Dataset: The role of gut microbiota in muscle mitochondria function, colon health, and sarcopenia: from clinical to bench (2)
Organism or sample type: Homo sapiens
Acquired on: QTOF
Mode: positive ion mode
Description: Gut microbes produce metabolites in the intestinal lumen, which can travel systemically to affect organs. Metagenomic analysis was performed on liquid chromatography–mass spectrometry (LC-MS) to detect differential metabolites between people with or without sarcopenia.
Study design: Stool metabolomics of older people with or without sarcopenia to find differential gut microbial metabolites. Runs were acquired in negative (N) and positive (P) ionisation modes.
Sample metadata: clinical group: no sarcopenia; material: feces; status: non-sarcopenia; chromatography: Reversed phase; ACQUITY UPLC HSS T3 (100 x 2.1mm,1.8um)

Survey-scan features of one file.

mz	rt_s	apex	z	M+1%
295.176	133	1.5e4	1	12
322.201	134	2.0e3	1	21
409.146	134	1.3e3	-	-
302.138	134	2.2e3	1	21
225.124	135	1.4e3	-	-
188.067	135	1.1e3	-	-
185.129	135	3.1e3	-	-
126.092	136	1.4e3	-	-
207.111	136	1.3e3	-	-
282.120	136	1.1e3	-	-
162.055	136	5.8e3	1	9
208.060	136	3.8e3	-	-
230.043	136	1.9e3	-	-
187.144	137	8.4e3	1	8
209.126	137	2.2e3	-	-
145.134	137	1.7e3	-	-
275.110	138	1.4e3	-	-
216.102	139	2.9e3	1	21
105.070	139	1.5e3	-	-
192.067	139	1.3e3	-	-
130.065	140	1.7e3	-	-
267.170	141	8.3e3	1	12
210.129	141	6.6e3	1	12
192.096	141	5.7e3	-	-
193.102	141	2.9e3	-	-
322.201	141	2.3e3	-	-
191.089	142	1.2e3	-	-
146.060	142	1.1e3	-	-
205.097	143	4.7e3	1	12
256.176	143	1.7e3	-	-
277.106	143	1.4e3	-	-
261.131	143	2.2e4	1	7
239.149	143	1.4e4	1	9
188.070	143	6.5e3	1	10
200.047	146	1.1e4	1	8
154.042	146	7.4e3	1	9
271.081	147	3.1e3	1	14
293.063	147	2.1e3	-	-
237.160	148	3.7e3	1	14
144.048	149	5.0e3	1	8
187.180	149	1.5e3	-	-
350.232	150	5.2e3	1	16
281.106	151	3.9e3	1	14
260.067	151	1.3e3	-	-
303.170	152	4.8e3	1	16
101.950	153	2.7e3	-	-
264.159	153	1.6e3	-	-
234.076	154	1.2e3	-	-
350.232	157	3.9e3	1	21
245.186	157	2.9e3	-	-
319.135	157	2.3e3	1	15
210.112	159	1.8e3	-	-
265.155	159	2.0e3	1	18
180.978	159	1.5e3	-	-
305.157	160	3.0e4	1	9
300.202	160	1.7e4	1	9
283.175	160	1.2e4	1	10
321.131	160	2.2e3	-	-
218.081	160	1.8e3	-	-
319.151	160	5.3e3	1	17
257.186	160	1.8e3	-	-
201.160	163	3.7e3	1	11
281.106	164	1.9e3	-	-
215.082	164	1.6e3	-	-
244.133	165	5.1e3	1	13
323.208	165	5.8e3	1	14
114.092	165	3.6e3	-	-
210.113	166	3.7e3	-	-
245.186	166	2.6e3	1	14
268.118	166	1.2e3	-	-
329.110	167	1.3e3	-	-
144.081	168	2.4e3	-	-
298.097	169	2.7e3	1	18
196.097	170	3.7e3	-	-
142.976	170	1.2e3	-	-
130.159	171	1.2e3	-	-
295.165	171	1.2e3	-	-
247.144	172	1.7e3	-	-
344.228	173	1.9e4	1	11
349.183	173	1.3e4	1	12
327.201	173	4.0e3	1	15
365.157	173	1.8e3	-	-
256.964	174	1.4e3	-	-
303.134	175	3.7e3	1	19
160.076	176	1.5e3	-	-
144.081	176	1.4e3	-	-
188.107	176	6.2e3	1	14
331.165	176	2.2e3	1	30
217.097	176	1.3e3	-	-
251.096	177	2.3e3	-	-
239.139	177	1.1e3	-	-
266.175	178	2.5e3	1	13
299.161	178	1.5e3	2	31
195.088	180	2.2e3	-	-
99.044	181	2.4e3	-	-
237.073	181	1.7e3	-	-
363.185	181	1.4e3	2	36
110.065	182	1.4e4	1	6
185.098	182	3.0e3	-	-
82.071	182	2.4e3	-	-
223.044	182	1.5e3	-	-
113.097	182	1.4e3	-	-
229.097	184	3.6e3	1	15
231.113	185	1.7e4	1	11
388.254	185	1.4e4	1	16
393.210	185	7.2e3	1	13
158.096	185	5.8e3	1	10
185.107	185	3.4e3	-	-
214.086	185	1.5e3	-	-
371.227	185	1.5e3	-	-
409.183	185	1.3e3	-	-
272.049	185	2.0e3	-	-
291.164	186	2.0e4	2	30
276.159	187	1.6e4	2	30
183.093	188	2.3e3	-	-
306.169	189	1.1e4	2	31
231.113	190	4.1e3	-	-
244.096	190	2.0e3	1	20
342.169	191	2.2e3	1	21
266.175	191	1.1e3	-	-
432.280	195	1.3e4	1	15
269.175	195	5.8e3	1	16
437.235	195	5.1e3	1	18
215.175	195	2.7e3	1	14
241.098	195	1.3e3	-	-
274.144	196	3.3e3	1	26
167.106	196	1.4e3	-	-
225.111	196	1.2e3	-	-
235.182	199	9.4e5	1	13
86.097	199	4.4e4	1	4
257.163	199	4.2e3	1	12
393.151	202	1.5e3	-	-
476.306	203	8.9e3	1	19
481.261	203	3.6e3	1	18
171.092	205	3.1e3	-	-
321.094	205	1.4e3	-	-
183.092	206	4.3e3	-	-
184.096	207	1.2e3	-	-
362.196	209	2.3e3	1	29
239.121	210	1.6e3	-	-
520.332	211	6.6e3	1	20
525.287	211	2.4e3	1	14
146.060	212	5.8e3	1	11
192.066	212	2.2e3	-	-
214.048	212	2.1e3	-	-
267.120	212	1.7e3	-	-
245.129	212	1.4e3	-	-
185.109	212	2.1e3	1	18
227.127	212	1.2e3	-	-
225.111	212	1.2e3	-	-
323.160	214	2.8e3	1	15
604.353	215	1.4e3	1	28
167.106	217	1.2e3	-	-
564.358	218	5.3e3	1	20
569.313	218	1.7e3	1	24
126.091	218	1.3e3	-	-
559.336	219	1.5e3	1	34
170.117	220	1.2e3	-	-
323.159	220	1.4e3	-	-
345.141	220	1.3e3	-	-
648.378	221	1.8e3	1	24
412.144	221	6.6e3	1	19
471.223	221	1.5e3	1	25
211.133	222	1.2e3	-	-
613.339	223	1.3e3	-	-
608.384	224	3.8e3	1	20
251.175	227	2.2e3	1	22
692.404	227	1.6e3	-	-
652.410	229	2.7e3	1	28
736.430	232	1.6e3	1	29
239.126	232	1.2e3	-	-
269.142	232	2.0e3	-	-
241.145	232	1.4e3	-	-
291.125	232	1.3e3	-	-
235.107	233	4.5e3	1	10
257.090	233	3.4e3	1	13
696.435	235	2.0e3	1	28
205.017	236	1.3e3	-	-
370.066	238	3.1e3	1	18
181.123	238	1.1e3	-	-
740.461	239	1.3e3	1	32
307.165	240	1.6e3	-	-
146.060	244	1.7e4	1	9
130.065	244	3.1e3	1	12
206.081	244	1.2e3	-	-
222.076	244	1.1e3	-	-
359.157	246	5.2e3	1	17
243.090	247	3.3e3	-	-
337.175	248	5.1e3	1	17
182.081	248	4.2e3	-	-
164.071	248	1.9e3	-	-
303.086	249	1.3e3	-	-
611.196	249	5.7e3	1	21
633.177	249	3.2e3	1	26
607.311	249	1.5e3	1	37
649.150	249	1.3e3	-	-
449.144	249	1.1e3	-	-
628.382	253	1.2e3	2	54
630.860	253	1.1e3	2	54
381.201	254	2.0e3	1	24
